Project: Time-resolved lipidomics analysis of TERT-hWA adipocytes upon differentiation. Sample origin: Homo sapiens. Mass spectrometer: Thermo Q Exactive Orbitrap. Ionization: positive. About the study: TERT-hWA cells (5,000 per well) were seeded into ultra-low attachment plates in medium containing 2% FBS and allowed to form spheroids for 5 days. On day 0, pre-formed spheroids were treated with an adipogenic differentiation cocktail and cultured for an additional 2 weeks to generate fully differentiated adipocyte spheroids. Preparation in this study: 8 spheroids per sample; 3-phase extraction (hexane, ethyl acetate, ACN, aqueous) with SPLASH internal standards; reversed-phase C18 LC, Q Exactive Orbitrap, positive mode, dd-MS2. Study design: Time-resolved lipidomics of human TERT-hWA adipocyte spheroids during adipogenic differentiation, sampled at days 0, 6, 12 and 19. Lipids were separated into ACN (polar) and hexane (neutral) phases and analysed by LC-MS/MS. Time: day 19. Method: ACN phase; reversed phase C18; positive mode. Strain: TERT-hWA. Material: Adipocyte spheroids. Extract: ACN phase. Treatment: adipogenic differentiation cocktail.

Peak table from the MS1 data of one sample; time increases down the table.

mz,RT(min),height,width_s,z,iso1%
298.2460,2.61,3.6e4,37,-,-
291.2320,2.61,3.4e4,56,-,-
360.2090,2.61,2.5e4,27,-,-
392.2657,2.61,2.1e4,48,-,-
385.1788,2.65,1.2e5,16,-,-
341.2667,2.65,5.1e4,11,-,-
453.1667,2.65,4.4e4,19,-,-
505.1285,2.65,3.4e4,19,-,-
311.2207,2.65,3.2e4,27,-,-
366.3220,2.65,3.1e4,40,-,-
521.1542,2.65,3.1e4,16,-,-
496.3852,2.69,1.4e5,11,-,-
380.2801,2.69,9.4e4,16,-,-
504.3068,2.69,8.1e4,13,-,-
746.5635,2.69,5.4e4,58,-,-
560.4165,2.69,3.5e4,13,-,-
354.3008,2.74,1.3e5,13,-,-
331.2245,2.74,1.2e5,13,-,-
326.2693,2.74,1.2e5,13,-,-
352.2485,2.74,5.1e4,13,-,-
285.2428,2.74,2.6e4,64,-,-
307.1902,2.74,2.3e4,11,-,-
340.2847,2.74,2.3e4,13,-,-
452.3584,2.78,1.3e5,13,-,-
702.5374,2.78,7.2e4,72,-,-
607.4589,2.78,4.7e4,11,-,-
311.2950,2.78,2.5e4,11,-,-
500.7868,2.78,2.3e4,29,-,-
454.3289,2.78,2.0e4,21,-,-
452.3379,2.83,1.2e5,80,-,-
450.3220,2.83,9.5e4,146,-,-
414.8685,2.83,4.3e4,195,-,-
516.3895,2.83,3.9e4,16,-,-
427.2460,2.83,3.0e4,75,-,-
340.7938,2.83,1.8e4,21,-,-
658.5111,2.87,1.1e5,93,1,37
508.3417,2.87,7.7e4,13,-,-
515.3847,2.87,6.3e4,13,-,-
472.3643,2.87,3.3e4,13,-,-
267.1594,2.87,2.1e4,40,-,-
